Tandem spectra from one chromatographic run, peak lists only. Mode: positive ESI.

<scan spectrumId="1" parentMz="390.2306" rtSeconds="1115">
<peaks>
  <pt mz="105.064" intensity="6"/>
  <pt mz="106.039" intensity="4"/>
  <pt mz="107.049" intensity="32"/>
  <pt mz="108.057" intensity="9"/>
  <pt mz="135.057" intensity="3"/>
  <pt mz="151.079" intensity="27"/>
  <pt mz="307.256" intensity="10"/>
  <pt mz="323.170" intensity="6"/>
  <pt mz="324.165" intensity="4"/>
  <pt mz="340.171" intensity="92"/>
  <pt mz="341.174" intensity="29"/>
  <pt mz="353.193" intensity="4"/>
  <pt mz="355.193" intensity="100"/>
  <pt mz="356.209" intensity="21"/>
  <pt mz="357.191" intensity="6"/>
  <pt mz="370.340" intensity="4"/>
  <pt mz="373.202" intensity="5"/>
  <pt mz="374.216" intensity="3"/>
</peaks>
</scan>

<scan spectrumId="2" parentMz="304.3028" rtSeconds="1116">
<peaks>
  <pt mz="91.052" intensity="11"/>
  <pt mz="92.057" intensity="1"/>
  <pt mz="95.083" intensity="1"/>
  <pt mz="105.077" intensity="1"/>
  <pt mz="107.089" intensity="1"/>
  <pt mz="144.090" intensity="1"/>
  <pt mz="272.167" intensity="1"/>
  <pt mz="304.302" intensity="100"/>
</peaks>
</scan>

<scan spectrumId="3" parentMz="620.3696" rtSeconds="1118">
<peaks>
  <pt mz="325.154" intensity="7"/>
  <pt mz="361.187" intensity="6"/>
  <pt mz="365.280" intensity="6"/>
  <pt mz="397.229" intensity="46"/>
  <pt mz="398.229" intensity="10"/>
  <pt mz="413.273" intensity="10"/>
  <pt mz="415.233" intensity="100"/>
  <pt mz="416.229" intensity="23"/>
  <pt mz="420.225" intensity="10"/>
  <pt mz="422.248" intensity="11"/>
  <pt mz="443.229" intensity="5"/>
  <pt mz="549.308" intensity="9"/>
  <pt mz="567.320" intensity="29"/>
  <pt mz="568.328" intensity="11"/>
  <pt mz="569.338" intensity="7"/>
  <pt mz="585.339" intensity="46"/>
  <pt mz="586.335" intensity="14"/>
  <pt mz="601.352" intensity="6"/>
</peaks>
</scan>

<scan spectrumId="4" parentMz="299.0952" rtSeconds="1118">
<peaks>
  <pt mz="91.049" intensity="100"/>
  <pt mz="92.057" intensity="88"/>
  <pt mz="95.046" intensity="57"/>
  <pt mz="97.060" intensity="49"/>
  <pt mz="105.069" intensity="59"/>
  <pt mz="107.082" intensity="55"/>
  <pt mz="109.073" intensity="87"/>
  <pt mz="115.073" intensity="68"/>
  <pt mz="123.075" intensity="59"/>
  <pt mz="137.097" intensity="51"/>
  <pt mz="263.204" intensity="49"/>
  <pt mz="263.292" intensity="69"/>
  <pt mz="267.196" intensity="59"/>
  <pt mz="271.102" intensity="59"/>
  <pt mz="280.239" intensity="53"/>
  <pt mz="281.199" intensity="56"/>
  <pt mz="283.143" intensity="92"/>
  <pt mz="294.154" intensity="61"/>
</peaks>
</scan>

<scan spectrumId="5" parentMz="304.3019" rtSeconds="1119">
<peaks>
  <pt mz="91.052" intensity="10"/>
  <pt mz="92.056" intensity="2"/>
  <pt mz="304.302" intensity="100"/>
</peaks>
</scan>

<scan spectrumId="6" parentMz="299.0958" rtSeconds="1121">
<peaks>
  <pt mz="91.050" intensity="100"/>
  <pt mz="92.056" intensity="47"/>
  <pt mz="103.046" intensity="36"/>
  <pt mz="104.051" intensity="30"/>
  <pt mz="105.085" intensity="50"/>
  <pt mz="107.082" intensity="50"/>
  <pt mz="110.068" intensity="37"/>
  <pt mz="117.070" intensity="35"/>
  <pt mz="123.076" intensity="75"/>
  <pt mz="126.093" intensity="30"/>
  <pt mz="128.056" intensity="33"/>
  <pt mz="129.049" intensity="38"/>
  <pt mz="143.112" intensity="39"/>
  <pt mz="156.077" intensity="30"/>
  <pt mz="256.187" intensity="30"/>
  <pt mz="263.230" intensity="30"/>
  <pt mz="282.203" intensity="39"/>
  <pt mz="297.138" intensity="32"/>
</peaks>
</scan>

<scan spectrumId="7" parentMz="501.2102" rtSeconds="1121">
<peaks>
  <pt mz="103.053" intensity="28"/>
  <pt mz="107.053" intensity="15"/>
  <pt mz="110.059" intensity="10"/>
  <pt mz="269.080" intensity="42"/>
  <pt mz="270.084" intensity="8"/>
  <pt mz="271.105" intensity="16"/>
  <pt mz="281.071" intensity="9"/>
  <pt mz="283.179" intensity="5"/>
  <pt mz="299.096" intensity="100"/>
  <pt mz="300.092" intensity="26"/>
  <pt mz="337.249" intensity="8"/>
  <pt mz="355.252" intensity="5"/>
  <pt mz="427.330" intensity="22"/>
  <pt mz="428.324" intensity="14"/>
  <pt mz="445.330" intensity="17"/>
  <pt mz="446.345" intensity="9"/>
  <pt mz="482.406" intensity="7"/>
  <pt mz="499.328" intensity="6"/>
</peaks>
</scan>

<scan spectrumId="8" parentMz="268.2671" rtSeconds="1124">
<peaks>
  <pt mz="91.068" intensity="21"/>
  <pt mz="92.061" intensity="88"/>
  <pt mz="100.110" intensity="60"/>
  <pt mz="103.058" intensity="100"/>
  <pt mz="105.076" intensity="45"/>
  <pt mz="107.986" intensity="45"/>
  <pt mz="116.141" intensity="81"/>
  <pt mz="117.070" intensity="100"/>
  <pt mz="127.086" intensity="74"/>
  <pt mz="128.086" intensity="88"/>
  <pt mz="266.132" intensity="38"/>
</peaks>
</scan>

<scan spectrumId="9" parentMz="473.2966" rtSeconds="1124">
<peaks>
  <pt mz="270.145" intensity="5"/>
  <pt mz="271.181" intensity="100"/>
  <pt mz="272.180" intensity="22"/>
  <pt mz="343.300" intensity="5"/>
  <pt mz="347.307" intensity="4"/>
  <pt mz="355.298" intensity="5"/>
  <pt mz="373.315" intensity="7"/>
  <pt mz="391.330" intensity="12"/>
  <pt mz="392.312" intensity="4"/>
  <pt mz="471.239" intensity="5"/>
</peaks>
</scan>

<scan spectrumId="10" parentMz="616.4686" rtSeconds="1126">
<peaks>
  <pt mz="117.090" intensity="22"/>
  <pt mz="291.220" intensity="54"/>
  <pt mz="292.218" intensity="13"/>
  <pt mz="349.259" intensity="25"/>
  <pt mz="350.278" intensity="13"/>
  <pt mz="369.235" intensity="22"/>
  <pt mz="407.306" intensity="17"/>
  <pt mz="413.188" intensity="14"/>
  <pt mz="440.182" intensity="17"/>
  <pt mz="441.190" intensity="19"/>
  <pt mz="583.238" intensity="13"/>
  <pt mz="585.254" intensity="15"/>
  <pt mz="599.436" intensity="84"/>
  <pt mz="600.448" intensity="18"/>
  <pt mz="601.453" intensity="12"/>
  <pt mz="614.270" intensity="16"/>
  <pt mz="614.463" intensity="13"/>
  <pt mz="616.471" intensity="100"/>
</peaks>
</scan>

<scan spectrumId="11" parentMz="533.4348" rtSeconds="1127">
<peaks>
  <pt mz="285.192" intensity="23"/>
  <pt mz="305.216" intensity="7"/>
  <pt mz="331.187" intensity="6"/>
  <pt mz="335.233" intensity="13"/>
  <pt mz="339.276" intensity="9"/>
  <pt mz="371.238" intensity="6"/>
  <pt mz="401.327" intensity="7"/>
  <pt mz="410.267" intensity="17"/>
  <pt mz="428.281" intensity="23"/>
  <pt mz="497.421" intensity="100"/>
  <pt mz="498.410" intensity="49"/>
  <pt mz="499.386" intensity="14"/>
  <pt mz="500.333" intensity="9"/>
  <pt mz="515.428" intensity="82"/>
  <pt mz="516.427" intensity="26"/>
  <pt mz="517.432" intensity="8"/>
  <pt mz="531.255" intensity="15"/>
  <pt mz="533.437" intensity="38"/>
</peaks>
</scan>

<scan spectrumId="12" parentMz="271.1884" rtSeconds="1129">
<peaks>
  <pt mz="91.058" intensity="28"/>
  <pt mz="95.063" intensity="55"/>
  <pt mz="103.066" intensity="37"/>
  <pt mz="105.075" intensity="72"/>
  <pt mz="106.071" intensity="33"/>
  <pt mz="110.055" intensity="40"/>
  <pt mz="115.056" intensity="59"/>
  <pt mz="116.066" intensity="39"/>
  <pt mz="117.067" intensity="38"/>
  <pt mz="127.060" intensity="28"/>
  <pt mz="128.064" intensity="100"/>
  <pt mz="144.089" intensity="36"/>
  <pt mz="149.128" intensity="34"/>
  <pt mz="154.064" intensity="34"/>
  <pt mz="156.080" intensity="46"/>
  <pt mz="168.082" intensity="32"/>
  <pt mz="212.149" intensity="29"/>
  <pt mz="254.290" intensity="29"/>
</peaks>
</scan>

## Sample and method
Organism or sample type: Micromonospora craterilacus
Acquired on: micrOTOF-Q II
Preparation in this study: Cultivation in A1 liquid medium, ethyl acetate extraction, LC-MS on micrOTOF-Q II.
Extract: ethyl acetate
Material: culture extract
Medium: A1 liquid medium
Data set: Dataset Creation from GNPS Molcular Networking - LOTE03
